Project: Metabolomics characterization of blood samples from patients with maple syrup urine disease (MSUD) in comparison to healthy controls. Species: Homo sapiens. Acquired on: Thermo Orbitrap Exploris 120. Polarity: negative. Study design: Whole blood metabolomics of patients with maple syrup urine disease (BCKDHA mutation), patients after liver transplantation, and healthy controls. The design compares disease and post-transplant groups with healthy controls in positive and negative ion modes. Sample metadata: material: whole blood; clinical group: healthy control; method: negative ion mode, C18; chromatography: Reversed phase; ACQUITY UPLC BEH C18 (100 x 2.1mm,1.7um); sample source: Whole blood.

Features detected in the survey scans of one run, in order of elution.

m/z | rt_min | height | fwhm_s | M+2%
516.274 | 2.10 | 1.6e5 | 6 | -
677.162 | 2.10 | 1.1e5 | 3 | -
343.228 | 2.10 | 8.0e4 | 7 | -
143.991 | 2.10 | 5.8e4 | 8 | -
281.212 | 2.10 | 5.4e4 | 8 | -
302.963 | 2.10 | 6.2e4 | 15 | -
319.228 | 2.11 | 6.4e5 | 6 | -
233.155 | 2.11 | 2.4e5 | 2 | -
285.244 | 2.11 | 1.5e5 | 5 | -
185.155 | 2.11 | 1.1e5 | 5 | -
762.585 | 2.11 | 1.0e5 | 9 | -
220.873 | 2.11 | 7.1e4 | 12 | -
385.258 | 2.11 | 6.1e4 | 5 | -
163.953 | 2.11 | 4.6e4 | 6 | -
243.197 | 2.11 | 3.3e5 | 3 | -
217.035 | 2.11 | 1.9e5 | 26 | -
218.876 | 2.11 | 1.5e5 | 13 | -
165.837 | 2.11 | 1.0e5 | 10 | -
118.036 | 2.11 | 1.0e5 | 12 | -
220.030 | 2.11 | 4.8e4 | 8 | -
159.009 | 2.12 | 9.4e4 | 19 | -
216.880 | 2.12 | 4.0e5 | 14 | -
365.270 | 2.12 | 1.2e5 | 4 | -
310.157 | 2.12 | 6.1e4 | 4 | -
763.511 | 2.12 | 6.0e4 | 5 | -
293.176 | 2.12 | 5.5e4 | 1 | -
341.179 | 2.13 | 7.4e5 | 4 | -
171.885 | 2.13 | 2.8e5 | 16 | -
277.184 | 2.13 | 2.4e5 | 6 | -
223.170 | 2.13 | 2.2e5 | 2 | -
226.909 | 2.13 | 6.1e4 | 8 | -
478.294 | 2.13 | 2.0e5 | 6 | -
250.145 | 2.13 | 1.5e5 | 4 | -
481.354 | 2.13 | 1.1e5 | 6 | -
218.877 | 2.13 | 1.0e5 | 9 | -
465.102 | 2.13 | 9.3e4 | 3 | -
339.185 | 2.13 | 6.6e4 | 2 | -
544.305 | 2.13 | 6.4e4 | 7 | -
474.113 | 2.13 | 6.2e4 | 7 | -
480.310 | 2.13 | 5.6e4 | 4 | -
237.975 | 2.13 | 5.5e4 | 9 | -
595.203 | 2.13 | 5.1e4 | 4 | -
129.056 | 2.13 | 4.7e4 | 5 | -
501.173 | 2.14 | 1.9e5 | 4 | -
667.382 | 2.14 | 7.1e4 | 3 | -
461.159 | 2.14 | 7.0e4 | 6 | -
389.270 | 2.14 | 6.5e4 | 4 | -
348.275 | 2.14 | 4.9e4 | 1 | -
411.094 | 2.14 | 5.7e5 | 4 | -
221.155 | 2.14 | 2.9e5 | 5 | -
219.875 | 2.14 | 2.8e5 | 16 | -
247.892 | 2.14 | 1.3e5 | 9 | -
395.130 | 2.14 | 9.0e4 | 5 | -
553.266 | 2.14 | 7.6e4 | 4 | -
369.127 | 2.14 | 7.6e4 | 5 | -
623.345 | 2.14 | 7.3e4 | 2 | -
182.919 | 2.14 | 4.6e4 | 2 | -
865.580 | 2.14 | 4.5e4 | 5 | -
396.146 | 2.14 | 5.0e5 | 4 | -
279.164 | 2.14 | 3.6e5 | 3 | -
341.251 | 2.14 | 2.3e5 | 6 | -
622.222 | 2.14 | 2.3e5 | 3 | -
323.169 | 2.14 | 2.3e5 | 5 | -
204.018 | 2.14 | 1.9e5 | 18 | -
691.178 | 2.14 | 1.8e5 | 3 | -
681.398 | 2.14 | 1.7e5 | 4 | -
308.223 | 2.14 | 1.1e5 | 4 | -
189.861 | 2.14 | 1.0e5 | 8 | -
134.035 | 2.14 | 1.0e5 | 27 | -
613.033 | 2.14 | 9.7e4 | 3 | -
150.026 | 2.14 | 9.0e4 | 18 | -
669.459 | 2.14 | 8.7e4 | 10 | -
77.792 | 2.14 | 8.6e4 | 4 | -
397.169 | 2.14 | 7.1e4 | 5 | -
461.327 | 2.14 | 6.7e4 | 10 | -
479.154 | 2.14 | 6.5e4 | 4 | -
158.012 | 2.14 | 6.1e4 | 16 | -
775.561 | 2.14 | 5.8e4 | 4 | -
379.247 | 2.14 | 5.5e4 | 2 | -
804.612 | 2.14 | 5.1e4 | 4 | -
191.859 | 2.14 | 4.9e4 | 3 | -
409.100 | 2.14 | 4.8e4 | 2 | -
223.028 | 2.14 | 4.5e4 | 6 | -
623.165 | 2.15 | 1.5e5 | 4 | -
487.131 | 2.15 | 9.0e4 | 5 | -
412.120 | 2.15 | 8.5e4 | 3 | -
374.164 | 2.15 | 7.0e4 | 4 | -
340.254 | 2.15 | 6.2e4 | 3 | -
569.134 | 2.15 | 6.0e4 | 3 | -
626.164 | 2.15 | 5.5e4 | 2 | -
309.174 | 2.15 | 7.8e5 | 3 | 27
393.172 | 2.15 | 4.3e5 | 6 | -
165.041 | 2.15 | 2.9e5 | 4 | -
379.156 | 2.15 | 2.8e5 | 6 | -
341.270 | 2.15 | 1.2e5 | 4 | -
645.327 | 2.15 | 1.1e5 | 4 | -
240.925 | 2.15 | 9.9e4 | 9 | -
762.508 | 2.15 | 9.0e4 | 13 | -
117.021 | 2.15 | 5.9e4 | 14 | -
440.175 | 2.15 | 5.4e4 | 3 | -
568.268 | 2.15 | 5.3e4 | 2 | -
421.227 | 2.16 | 2.7e5 | 3 | -
323.259 | 2.16 | 1.9e5 | 4 | -
668.457 | 2.16 | 1.2e5 | 14 | -
194.853 | 2.16 | 8.0e4 | 12 | -
475.307 | 2.16 | 6.7e4 | 2 | -
211.170 | 2.16 | 6.6e4 | 5 | -
526.247 | 2.16 | 5.7e4 | 2 | -
122.023 | 2.16 | 5.3e4 | 95 | -
275.169 | 2.16 | 4.8e4 | 2 | -
205.014 | 2.16 | 2.6e5 | 17 | -
488.128 | 2.16 | 9.6e4 | 5 | -
405.268 | 2.16 | 9.2e4 | 5 | -
885.670 | 2.16 | 7.3e4 | 12 | -
864.576 | 2.16 | 6.3e4 | 15 | -
324.172 | 2.16 | 5.6e4 | 5 | -
457.354 | 2.16 | 4.7e4 | 2 | -
343.266 | 2.17 | 6.8e5 | 3 | -
218.031 | 2.17 | 4.0e5 | 27 | -
619.289 | 2.17 | 2.6e5 | 2 | -
387.273 | 2.17 | 2.1e5 | 3 | -
235.170 | 2.17 | 2.0e5 | 4 | -
283.228 | 2.17 | 1.8e5 | 9 | -
399.184 | 2.17 | 1.4e5 | 2 | -
629.003 | 2.17 | 1.2e5 | 3 | -
498.263 | 2.17 | 9.5e4 | 4 | -
568.982 | 2.17 | 7.8e4 | 1 | -
600.331 | 2.17 | 6.6e4 | 3 | -
643.444 | 2.17 | 6.4e4 | 3 | -
216.038 | 2.17 | 6.2e4 | 20 | -
216.054 | 2.17 | 5.6e4 | 4 | -
432.194 | 2.17 | 4.6e4 | 4 | -
219.027 | 2.17 | 3.1e5 | 28 | -
342.270 | 2.17 | 1.5e5 | 3 | -
698.513 | 2.17 | 1.1e5 | 16 | -
432.217 | 2.17 | 9.5e4 | 4 | -
699.497 | 2.17 | 7.9e4 | 11 | -
376.226 | 2.17 | 7.3e4 | 2 | -
119.024 | 2.17 | 4.8e4 | 6 | -
112.052 | 2.17 | 4.5e4 | 4 | -
764.523 | 2.17 | 4.5e4 | 2 | -
386.277 | 2.18 | 1.0e5 | 3 | -
475.175 | 2.18 | 6.6e4 | 6 | -
401.253 | 2.18 | 5.0e4 | 6 | -
71.014 | 2.18 | 4.9e4 | 5 | -
289.946 | 2.18 | 4.9e4 | 8 | -
102.938 | 2.18 | 4.7e4 | 5 | -
127.001 | 2.18 | 5.3e5 | 27 | -
347.259 | 2.18 | 1.6e5 | 5 | -
544.268 | 2.18 | 1.5e5 | 4 | -
670.038 | 2.18 | 1.1e5 | 3 | -
183.012 | 2.19 | 1.2e5 | 7 | -
394.175 | 2.19 | 1.1e5 | 6 | -
257.212 | 2.19 | 1.1e5 | 5 | -
249.186 | 2.19 | 9.3e4 | 4 | -
705.194 | 2.19 | 8.0e4 | 2 | -
423.161 | 2.19 | 6.3e4 | 5 | -
357.265 | 2.19 | 5.5e4 | 8 | -
663.029 | 2.19 | 5.2e4 | 2 | -
700.529 | 2.19 | 5.0e4 | 9 | -
115.040 | 2.19 | 4.9e4 | 14 | -
441.359 | 2.19 | 4.6e4 | 5 | -
353.200 | 2.19 | 5.0e5 | 3 | 16
321.244 | 2.19 | 1.7e5 | 7 | -
595.289 | 2.19 | 1.6e5 | 2 | -
515.189 | 2.19 | 1.4e5 | 4 | -
695.413 | 2.19 | 1.2e5 | 3 | -
502.144 | 2.19 | 9.7e4 | 3 | -
659.342 | 2.19 | 9.3e4 | 3 | -
81.296 | 2.19 | 8.5e4 | 1 | -
429.205 | 2.19 | 7.9e4 | 2 | -
567.282 | 2.19 | 7.4e4 | 4 | -
237.950 | 2.19 | 5.9e4 | 18 | -
489.191 | 2.19 | 5.6e4 | 5 | -
439.273 | 2.19 | 5.1e4 | 2 | -
425.110 | 2.19 | 3.6e5 | 3 | -
507.321 | 2.19 | 2.5e5 | 2 | -
463.343 | 2.19 | 1.6e5 | 7 | -
636.238 | 2.19 | 1.5e5 | 2 | -
709.429 | 2.19 | 1.2e5 | 3 | -
451.343 | 2.19 | 9.4e4 | 5 | -
501.147 | 2.19 | 9.1e4 | 3 | -
409.146 | 2.19 | 8.6e4 | 6 | -
651.376 | 2.19 | 8.5e4 | 2 | -
673.482 | 2.19 | 8.3e4 | 12 | -
299.223 | 2.19 | 7.1e4 | 8 | -
656.022 | 2.19 | 7.1e4 | 4 | -
431.209 | 2.19 | 5.7e4 | 3 | -
637.360 | 2.19 | 5.1e4 | 2 | -
269.249 | 2.19 | 4.9e4 | 1 | -
241.217 | 2.19 | 4.8e4 | 2 | -
838.560 | 2.20 | 5.9e5 | 21 | -
410.162 | 2.20 | 5.3e5 | 4 | -
407.187 | 2.20 | 3.7e5 | 5 | -
119.033 | 2.20 | 1.9e5 | 39 | -
291.200 | 2.20 | 1.2e5 | 5 | -
576.331 | 2.20 | 9.8e4 | 3 | -
437.327 | 2.20 | 9.0e4 | 7 | -
388.180 | 2.20 | 8.9e4 | 2 | -
205.160 | 2.20 | 7.6e4 | 5 | -
